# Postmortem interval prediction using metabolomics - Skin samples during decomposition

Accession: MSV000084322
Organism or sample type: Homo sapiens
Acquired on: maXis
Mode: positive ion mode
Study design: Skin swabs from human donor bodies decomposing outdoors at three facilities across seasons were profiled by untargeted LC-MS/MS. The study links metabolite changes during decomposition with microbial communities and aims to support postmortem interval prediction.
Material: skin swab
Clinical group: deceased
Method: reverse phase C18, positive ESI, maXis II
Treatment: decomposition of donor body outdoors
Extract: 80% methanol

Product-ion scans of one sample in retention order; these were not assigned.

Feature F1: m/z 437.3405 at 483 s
437.3369 = 100
435.3187 = 5
173.1352 = 2
285.1907 = 2
419.2880 = 2
421.3787 = 2
419.3363 = 2
249.1845 = 2
201.1400 = 2
185.1306 = 2
215.1427 = 2
283.2040 = 2
349.3262 = 2
123.1245 = 1
162.1319 = 1
212.1134 = 1
169.0923 = 1
251.1961 = 1
309.2315 = 1
157.0984 = 1
297.2202 = 1
149.0802 = 1

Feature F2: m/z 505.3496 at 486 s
505.3501 = 100
463.3428 = 13
481.3738 = 10
503.3481 = 9
461.3336 = 8
503.3933 = 8
503.2982 = 7
299.1678 = 7
85.1059 = 7
377.1914 = 6
487.3846 = 6
153.0079 = 6
275.2031 = 5
157.1069 = 5
293.1408 = 5
464.3577 = 5
169.1480 = 4
211.1355 = 4
463.2844 = 4
463.5019 = 4
445.4078 = 4
465.3570 = 4

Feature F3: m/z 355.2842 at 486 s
355.2823 = 100
353.2983 = 21
331.2831 = 18
331.3046 = 18
112.1178 = 14
209.1075 = 13
243.1752 = 13
125.0910 = 12
123.1202 = 10
233.0663 = 9
218.0840 = 8
313.2798 = 8
273.1470 = 8
337.2629 = 6
332.3213 = 6
245.0472 = 6
338.3229 = 6
308.2749 = 5
337.2265 = 5
222.0553 = 4
110.8715 = 3
219.9359 = 3

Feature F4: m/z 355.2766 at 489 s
355.2796 = 100
332.3070 = 18
331.2899 = 14
111.1062 = 12
339.3297 = 11
132.0798 = 10
265.2119 = 9
295.2643 = 9
147.0711 = 8
230.1294 = 8
331.2503 = 8
267.2824 = 8
229.1901 = 8
333.2967 = 6
230.2833 = 3
237.2754 = 3
353.2654 = 3
113.0704 = 3

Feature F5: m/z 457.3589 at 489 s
457.3641 = 100
439.3392 = 59
343.2513 = 59
411.3487 = 54
455.3381 = 51
440.3111 = 48
266.2023 = 45
455.3961 = 41
437.3980 = 40
205.1929 = 39
207.1295 = 39
174.1444 = 38
329.2137 = 38
141.1338 = 37
388.2308 = 34
243.2161 = 33
424.3377 = 33
270.2278 = 33
209.1497 = 32
211.0870 = 32
386.2253 = 31
339.1705 = 31

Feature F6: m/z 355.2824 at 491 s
355.2817 = 100
331.3045 = 45
332.3180 = 23
337.2599 = 12
153.0027 = 12
332.2930 = 11
339.2906 = 10
185.1497 = 9
211.2186 = 5
224.7627 = 5
337.8325 = 3

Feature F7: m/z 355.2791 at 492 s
355.2817 = 100
331.2996 = 19
113.0650 = 10
169.1558 = 10
331.2565 = 10
222.0612 = 10
335.3427 = 10
349.3020 = 10
335.2615 = 9
265.0955 = 9
299.2557 = 9
332.2845 = 9
107.0479 = 9
314.2912 = 8
336.2967 = 7
350.3232 = 7
313.2816 = 6
211.1734 = 6
339.2647 = 6
353.2961 = 6
335.1873 = 6
230.1393 = 5

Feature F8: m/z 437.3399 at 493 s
123.1156 = 100
419.3073 = 52
435.3422 = 46
365.2259 = 44
367.3105 = 42
177.1539 = 42
416.3813 = 40
111.1103 = 39
201.1601 = 38
201.1302 = 38
205.1590 = 36
227.1323 = 36
257.1910 = 34
269.2068 = 34
374.2832 = 33
258.2250 = 32
419.3564 = 32
174.1105 = 31
399.2307 = 31
233.1826 = 31
255.1780 = 31
383.2794 = 31

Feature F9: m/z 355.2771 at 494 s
355.2772 = 100
99.0626 = 32
95.0165 = 27
331.3000 = 23
81.0705 = 23
133.0939 = 21
297.1129 = 21
289.2333 = 19
329.2973 = 17
338.3349 = 17
349.3042 = 16
332.3084 = 14
337.2852 = 14
353.2158 = 12
331.2639 = 11
353.2706 = 10
282.1800 = 5
333.2934 = 4

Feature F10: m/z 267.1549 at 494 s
267.1521 = 100
191.1087 = 7
143.0816 = 1

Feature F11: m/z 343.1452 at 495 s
163.0725 = 100
105.0323 = 46
164.0801 = 34
341.2529 = 25
137.0937 = 15
170.0859 = 13
161.1330 = 11
173.1403 = 10
325.2495 = 9
199.1360 = 9
341.1543 = 8
341.1978 = 6
325.2184 = 4

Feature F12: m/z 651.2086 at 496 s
337.1031 = 100
338.1006 = 23
649.4269 = 11
649.4039 = 9
337.0252 = 5
648.4577 = 5
292.2083 = 5
214.1130 = 5
465.3391 = 5
299.1871 = 4
479.4509 = 4
648.4854 = 4

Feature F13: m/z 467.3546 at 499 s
467.3506 = 100
279.2179 = 14
311.2751 = 12
265.2539 = 11
167.1118 = 10
382.3632 = 10
165.1120 = 9
179.1028 = 9
111.1165 = 8
450.4061 = 8
465.3120 = 8
465.4152 = 8
204.1061 = 8
231.0952 = 8
425.3320 = 8
210.1241 = 7
465.3866 = 7
261.2117 = 7
209.1131 = 6
295.2410 = 5
447.3577 = 5
286.2883 = 5

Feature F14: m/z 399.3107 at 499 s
399.3120 = 100
381.2704 = 16
383.2883 = 13
229.1642 = 12
381.3380 = 10
365.3281 = 9
243.2009 = 9
379.3148 = 9
95.0869 = 9
265.2589 = 9
191.0679 = 8
197.1513 = 8
181.1587 = 8
397.3843 = 7
359.2462 = 7
212.1623 = 7
211.1568 = 7
339.0988 = 7
394.3187 = 7
299.2565 = 6
371.3332 = 6
345.1421 = 5

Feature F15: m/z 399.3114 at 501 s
399.3055 = 100
189.1007 = 17
177.0942 = 13
217.1731 = 12
261.2478 = 12
184.1383 = 11
397.3052 = 11
384.3295 = 9
337.0951 = 8
237.2236 = 8
311.2756 = 8
379.3040 = 8
343.2918 = 7
379.2680 = 7
315.2770 = 7
382.3306 = 7
287.2727 = 7
397.1739 = 7
95.0751 = 7
195.2159 = 7
308.3518 = 6
189.1737 = 6

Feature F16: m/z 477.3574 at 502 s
477.3524 = 100
475.3718 = 10
279.2406 = 8
443.3343 = 7
109.1002 = 6
95.0788 = 6
195.0835 = 6
193.1009 = 5
470.0104 = 5
435.3165 = 4
221.1385 = 4
279.2035 = 4
475.3395 = 4
464.6891 = 3
393.2956 = 3
439.2498 = 3
420.3033 = 3
463.8298 = 3
310.2184 = 3
437.3532 = 3
474.3278 = 2
473.0120 = 2

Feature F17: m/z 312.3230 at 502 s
312.3242 = 100
125.0859 = 9
189.1133 = 8
197.1026 = 8
293.2049 = 8
227.2200 = 7
293.3047 = 7
149.0612 = 7
310.3105 = 6
275.1908 = 6
173.1272 = 6
272.1514 = 6
275.2597 = 5
141.1649 = 5
252.1986 = 4
308.8601 = 3

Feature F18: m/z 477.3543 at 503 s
477.3536 = 100
461.3761 = 11
475.2978 = 10
475.3564 = 9
461.3064 = 9
279.2309 = 9
223.1277 = 8
207.1791 = 8
475.3932 = 8
167.1521 = 8
439.3289 = 7
443.3325 = 7
456.3580 = 6
459.2190 = 6
244.1352 = 6
163.0692 = 6
475.2524 = 6
239.1621 = 6
309.2072 = 6
439.2523 = 5
188.1148 = 5
337.1026 = 5

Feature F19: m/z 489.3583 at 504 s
489.3622 = 100
233.1118 = 78
487.3611 = 31
233.0876 = 19
143.1047 = 17
427.3424 = 14
209.1561 = 13
235.1305 = 13
202.1725 = 13
233.0583 = 13
236.1285 = 13
351.2975 = 13
193.1142 = 12
486.3763 = 12
224.0862 = 11
487.2331 = 11
303.2281 = 10
335.2424 = 8
447.6511 = 6
473.3575 = 6
301.6817 = 5
474.4003 = 5

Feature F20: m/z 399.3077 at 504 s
397.3836 = 100
397.3662 = 70
176.1576 = 67
220.2164 = 66
109.0599 = 59
181.1252 = 59
397.2097 = 52
259.1880 = 48
187.1487 = 47
355.3214 = 41
381.3061 = 41
258.2052 = 39
382.4008 = 38
271.1562 = 36
301.1896 = 30
338.3257 = 30

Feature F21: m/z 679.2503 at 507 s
365.1331 = 100
337.1034 = 59
366.1386 = 24
338.1108 = 19
677.4227 = 9
447.2828 = 7
367.1493 = 5
339.1081 = 4

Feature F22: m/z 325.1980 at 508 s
325.2001 = 100
85.0972 = 17
225.1457 = 15
227.1618 = 14
307.2402 = 13
199.1632 = 13
97.0102 = 12
255.1116 = 12
323.2234 = 9
230.9998 = 9
268.1538 = 8
323.2644 = 8
323.1512 = 8

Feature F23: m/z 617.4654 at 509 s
617.4682 = 100
615.4550 = 54
319.2180 = 26
321.2373 = 24
614.4569 = 18
320.2193 = 18
335.2170 = 12
496.3046 = 11
233.0686 = 9
284.2370 = 8
240.1456 = 8
614.4176 = 7
154.0986 = 7
261.1107 = 7
337.1035 = 7
323.2905 = 7
113.0977 = 7
447.3462 = 7
545.4208 = 6
167.1158 = 6
129.0967 = 6
173.1293 = 6

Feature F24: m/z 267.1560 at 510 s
267.1532 = 100
249.1472 = 19
141.1072 = 10
191.0999 = 5
209.1448 = 2

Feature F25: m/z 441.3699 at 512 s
439.3453 = 100
425.3837 = 80
189.1627 = 76
439.3017 = 69
95.0886 = 62
441.3649 = 62
111.1130 = 51
203.1728 = 46
323.2722 = 38
164.1128 = 37
153.1610 = 37
139.1252 = 36
269.2361 = 36
271.2003 = 35
151.1196 = 35
400.1905 = 35
299.1419 = 34
99.0808 = 33
243.1827 = 32
241.1898 = 31
423.3431 = 31
229.1406 = 28

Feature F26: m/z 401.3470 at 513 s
399.3145 = 100
95.0879 = 24
275.2560 = 21
399.2523 = 19
107.0886 = 19
245.1822 = 19
259.1747 = 17
275.2769 = 15
111.1201 = 15
383.3163 = 14
121.0901 = 13
133.1007 = 13
177.1521 = 13
383.2462 = 13
133.0701 = 12
313.2238 = 12
373.3471 = 12
381.3576 = 12
399.2299 = 12
121.1079 = 12
179.1693 = 12
270.1852 = 12

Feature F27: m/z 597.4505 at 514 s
423.3567 = 100
424.3598 = 38
425.3728 = 13
595.4528 = 11
597.4417 = 10
298.2426 = 9
161.1215 = 8
424.2960 = 8
263.2543 = 7
175.1554 = 7
281.2344 = 7
121.1038 = 7
496.3179 = 6
393.2697 = 6
177.1590 = 6
405.3534 = 6
271.1890 = 6
283.1532 = 6
217.1693 = 6
441.2874 = 5
101.8676 = 5
191.1805 = 5

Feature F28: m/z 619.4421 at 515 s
619.4378 = 100
617.4930 = 56
617.4281 = 53
197.0742 = 46
616.4034 = 35
321.2611 = 27
324.3078 = 23
335.2514 = 21
617.3807 = 20
336.2961 = 20
409.3097 = 20
616.4437 = 19
323.2627 = 18
311.2344 = 18
335.3234 = 18
617.5560 = 18
297.2191 = 17
269.9293 = 16
335.2975 = 16
440.0441 = 16
256.1883 = 15
365.1021 = 15

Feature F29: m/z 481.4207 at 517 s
481.4230 = 100
479.3641 = 20
151.1428 = 14
129.0611 = 13
192.1391 = 13
147.1198 = 12
175.1405 = 12
165.1334 = 11
204.0142 = 10
233.2001 = 10
162.1327 = 10
213.1846 = 10
264.1601 = 9
445.4129 = 9
201.1728 = 9
255.1980 = 9
463.4268 = 9
283.2142 = 8
186.1464 = 8
281.2368 = 8
213.1423 = 7
457.3662 = 7

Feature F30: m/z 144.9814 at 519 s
121.9664 = 100
144.9805 = 93
103.9566 = 36

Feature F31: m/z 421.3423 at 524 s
419.3342 = 100
269.2230 = 62
349.1720 = 53
180.1453 = 51
136.0717 = 49
419.2685 = 47
127.1452 = 44
199.1498 = 43
223.1241 = 43
163.1125 = 41
186.9904 = 39
162.9723 = 37
213.1659 = 37
283.2141 = 37
375.3199 = 37
85.0943 = 36
111.0785 = 36
190.1115 = 36
239.1449 = 36
243.1689 = 36
93.0734 = 35
175.1453 = 35

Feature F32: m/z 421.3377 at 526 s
419.3288 = 100
293.1059 = 77
419.2726 = 73
217.1509 = 62
135.0968 = 56
137.1002 = 54
180.9956 = 51
218.1293 = 51
159.1134 = 49
229.1992 = 47
163.1098 = 45
275.1718 = 45
287.2466 = 45
127.1542 = 44
174.1372 = 44
367.1536 = 43
229.0717 = 41
393.3535 = 40
276.1652 = 40
377.3225 = 40
405.2133 = 40
180.9539 = 37

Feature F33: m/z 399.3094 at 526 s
399.3123 = 100
285.2375 = 12
175.1440 = 12
363.3554 = 11
210.0152 = 11
397.2936 = 10
183.1453 = 9
255.2019 = 9
139.1115 = 9
233.2254 = 8
397.3653 = 8
329.2395 = 7
381.3681 = 7
284.9973 = 7
159.1110 = 7
337.0909 = 6
256.2120 = 6
158.0924 = 5
397.3343 = 5
212.2172 = 3
139.0955 = 2

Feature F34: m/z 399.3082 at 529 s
399.3040 = 100
397.3397 = 24
341.3144 = 17
337.1032 = 16
231.0590 = 12
267.1717 = 11
163.1518 = 10
299.1393 = 9
323.2258 = 9
255.2221 = 8
256.1801 = 7
339.3487 = 7
111.0382 = 7
339.3047 = 6
397.1561 = 6
397.2865 = 5
132.1046 = 4

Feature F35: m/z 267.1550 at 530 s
267.1524 = 100
249.1546 = 12
126.1271 = 9
265.1028 = 8
265.1543 = 7
100.0676 = 6
250.1533 = 2

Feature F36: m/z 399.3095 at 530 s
397.3759 = 100
97.1006 = 71
83.0697 = 62
397.2980 = 60
223.0831 = 59
345.2260 = 52
337.1039 = 44
382.3386 = 39
261.1547 = 37
237.1013 = 36
279.1648 = 36
337.0246 = 28
231.1996 = 27
306.3495 = 22

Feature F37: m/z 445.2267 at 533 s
445.2246 = 100
443.3236 = 97
443.2900 = 54
233.0767 = 43
120.0923 = 25
259.0354 = 25
411.3543 = 24
135.0817 = 23
177.0818 = 20
184.8943 = 19
389.1625 = 19
290.1203 = 18
426.3824 = 18
371.3163 = 17
177.1736 = 17
242.1956 = 16
311.2592 = 16
364.3277 = 16
208.1731 = 16
235.0869 = 16
315.0371 = 15
315.0844 = 15

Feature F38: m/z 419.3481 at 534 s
419.3453 = 100
232.1112 = 9
149.0477 = 9
161.1305 = 8
283.2133 = 8
273.2719 = 7
191.9072 = 6
217.0858 = 6
417.2313 = 6
191.0682 = 6
399.3175 = 6
301.2093 = 5
331.2859 = 5
139.9934 = 5
417.3506 = 5
225.0205 = 5
261.1047 = 5
417.3141 = 3

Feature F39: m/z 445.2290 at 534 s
443.3331 = 100
443.2584 = 41
389.1388 = 34
350.3025 = 29
231.1266 = 28
393.3571 = 28
81.0625 = 28
387.3156 = 26
110.1059 = 26
165.0885 = 22
235.0697 = 22
428.3917 = 22
132.0756 = 21
411.3235 = 21
233.0603 = 21
289.2240 = 21
344.1476 = 21
109.1073 = 20
429.4781 = 19
165.1248 = 18
208.0754 = 18
154.1298 = 16

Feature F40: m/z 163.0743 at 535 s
163.0759 = 100
106.0382 = 14

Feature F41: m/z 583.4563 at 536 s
583.4560 = 100
423.3510 = 66
581.4675 = 65
267.1692 = 52
267.1501 = 31
411.3581 = 30
189.1477 = 25
159.1216 = 24
245.1485 = 24
545.5024 = 24
109.1001 = 24
247.1560 = 23
424.3759 = 23
580.4538 = 22
261.1423 = 20
174.1320 = 19
201.1070 = 19
307.9576 = 19
173.1045 = 18
265.2530 = 18
333.1995 = 18
177.1111 = 18

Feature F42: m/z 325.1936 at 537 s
325.1957 = 100
277.8795 = 13
211.8350 = 10
308.0951 = 8
211.1468 = 8
279.9016 = 8
157.0978 = 7
249.1300 = 5
251.1868 = 4
319.7183 = 3

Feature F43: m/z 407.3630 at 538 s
407.3621 = 100
121.0975 = 46
217.1914 = 26
405.3185 = 20
204.1776 = 19
203.1715 = 18
119.0919 = 18
177.1579 = 17
205.1851 = 15
106.0582 = 13
323.2704 = 13
203.1433 = 13
183.1283 = 12
226.1397 = 12
111.1131 = 11
133.0563 = 11
283.2359 = 11
181.1355 = 11
217.1668 = 11
287.2373 = 11
255.2228 = 10
192.8492 = 10

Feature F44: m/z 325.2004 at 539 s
109.1013 = 100
137.0085 = 89
323.1507 = 81
250.9986 = 74
264.1447 = 74
323.1725 = 64
148.0816 = 53
192.1354 = 45
193.1148 = 45

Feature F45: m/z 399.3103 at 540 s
399.3102 = 100
397.3829 = 20
95.0757 = 20
339.1017 = 19
157.1140 = 18
337.1257 = 14
203.1719 = 13
290.2893 = 13
397.3356 = 13
339.3070 = 12
352.8054 = 11
230.1610 = 10
343.1045 = 9

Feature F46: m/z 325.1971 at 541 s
325.2014 = 100
97.0956 = 15
323.2198 = 11
323.1761 = 10
248.1633 = 9
323.3042 = 8
167.0900 = 7
198.1405 = 5

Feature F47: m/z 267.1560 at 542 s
267.1556 = 100
249.1561 = 6
265.1312 = 5
167.1383 = 5
171.1071 = 5
137.1357 = 5
251.0796 = 4
251.1502 = 3
99.0426 = 3

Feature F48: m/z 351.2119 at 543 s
351.2155 = 100
109.0916 = 40
180.9903 = 36
349.2927 = 33
236.1183 = 33
209.1608 = 29
349.1903 = 28
349.1353 = 22
315.1897 = 18
333.3064 = 14
334.2807 = 9

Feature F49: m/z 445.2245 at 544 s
443.3296 = 100
389.1632 = 28
410.3584 = 21
180.0667 = 18
221.2368 = 17
287.1124 = 17
344.3402 = 17
109.0735 = 17
151.0949 = 16
315.0931 = 15
333.1280 = 14
314.9922 = 14
343.1691 = 13
364.2868 = 13
219.2160 = 13
336.3241 = 12
390.1190 = 12
443.2373 = 11
297.1481 = 11
222.1219 = 6
390.1590 = 4

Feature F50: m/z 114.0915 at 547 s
114.0921 = 100
95.0155 = 18

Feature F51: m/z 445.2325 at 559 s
443.3287 = 100
315.1078 = 53
163.0740 = 27
389.1660 = 27
179.1426 = 25
260.0294 = 22
333.0972 = 21
285.2564 = 21
179.0510 = 20
443.1789 = 19
407.3445 = 16
213.1554 = 13
188.1425 = 13
356.1399 = 12
386.0011 = 11
408.3865 = 10
225.0488 = 7
199.0879 = 5

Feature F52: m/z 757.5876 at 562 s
445.2343 = 100
755.5798 = 72
233.1738 = 70
755.6172 = 68
754.6461 = 67
558.3920 = 62
754.5555 = 57
411.3673 = 55
753.5864 = 54
265.1825 = 52
643.3495 = 48
175.1286 = 46
755.5331 = 46
720.5701 = 45
754.6036 = 43
365.3090 = 42
223.0656 = 40
397.3886 = 39
407.2624 = 39
754.4640 = 37
471.2184 = 37
297.2184 = 35

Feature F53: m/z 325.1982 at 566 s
323.2919 = 100
133.1025 = 19
223.1427 = 18
153.0895 = 15
185.1107 = 15
254.1609 = 11
323.1780 = 11
279.8976 = 11
284.2403 = 9
232.8276 = 4

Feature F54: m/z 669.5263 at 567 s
669.5259 = 100
365.1225 = 6
667.5606 = 6
235.2025 = 5
201.1660 = 5
355.2772 = 5
325.1872 = 5
129.0961 = 5
356.1221 = 4
366.1105 = 4
323.2481 = 4
440.8579 = 4
311.1800 = 3
249.1824 = 3
667.3640 = 3
228.2030 = 3
325.1678 = 3
356.2610 = 3
666.5698 = 3
387.2612 = 3
667.5145 = 3
227.1938 = 3

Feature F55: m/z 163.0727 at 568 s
163.0718 = 100
105.0323 = 27
106.0297 = 13

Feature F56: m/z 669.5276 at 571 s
669.5275 = 100
667.5002 = 8
325.1994 = 8
667.5354 = 6
366.1268 = 5
108.8725 = 5
323.2545 = 4
351.2336 = 4
179.1786 = 4
227.1577 = 4
328.2556 = 4
229.2125 = 4
325.1695 = 4
185.1150 = 4
338.1003 = 4
314.2554 = 3
311.2905 = 3
406.2493 = 3
283.2544 = 3
251.1902 = 3
667.3561 = 3
197.0294 = 3

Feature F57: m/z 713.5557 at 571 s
117.0941 = 100
233.1742 = 89
175.1340 = 55
101.0924 = 44
233.1386 = 40
291.2117 = 38
621.4110 = 36
447.2988 = 36
505.3233 = 32
710.6069 = 31
115.0701 = 29
563.3677 = 28
234.1831 = 27
679.4663 = 26
157.1193 = 25
407.2798 = 24
448.2975 = 23
711.6114 = 23
337.1016 = 22
427.2846 = 22
465.3143 = 22
289.1741 = 22

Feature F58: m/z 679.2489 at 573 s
365.1300 = 100
337.1021 = 53
366.1350 = 23
677.5309 = 14
338.1088 = 9
367.1399 = 4

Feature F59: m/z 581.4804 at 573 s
581.4784 = 100
299.2606 = 16
281.2475 = 13
175.1514 = 9
123.1146 = 9
578.4871 = 9
579.4626 = 8
301.2061 = 7
267.1569 = 7
180.9887 = 6
266.1528 = 6
100.0762 = 6
337.1023 = 6
111.1160 = 6
221.1437 = 6
281.2097 = 6
81.0736 = 6
284.9768 = 5
281.1540 = 5
280.2321 = 4
579.3663 = 4
265.1405 = 4

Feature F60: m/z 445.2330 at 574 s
445.2265 = 100
443.3238 = 38
164.0640 = 12
259.0347 = 12
175.1036 = 10
425.3434 = 10
231.0373 = 8
305.2168 = 8
333.0650 = 7
424.3823 = 7
236.1185 = 6
373.1578 = 6
325.2550 = 5
79.9232 = 3
440.8879 = 3
443.5246 = 2

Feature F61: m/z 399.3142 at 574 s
399.3087 = 100
273.2199 = 14
191.0014 = 14
97.0592 = 13
337.0697 = 13
116.0533 = 12
180.1319 = 11
327.2556 = 11
397.2868 = 10
172.0863 = 10
215.1836 = 10
257.0794 = 9
149.1282 = 9
397.3798 = 9
123.0696 = 7
255.2149 = 7
397.3484 = 6
142.9893 = 3

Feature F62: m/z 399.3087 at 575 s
399.3039 = 100
397.3098 = 13
299.2522 = 12
397.3547 = 12
269.1964 = 11
315.2985 = 11
97.0670 = 10
111.1227 = 10
381.3575 = 9
163.0592 = 9
185.1235 = 8
338.1122 = 8
243.1211 = 8
303.3015 = 8
381.2537 = 7
257.1638 = 7
397.3867 = 7
289.2838 = 7
289.0956 = 4
383.7877 = 3
351.6764 = 3

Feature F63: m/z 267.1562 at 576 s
267.1549 = 100
135.0885 = 11
231.0973 = 10
125.0537 = 10
98.9856 = 5
249.1491 = 5
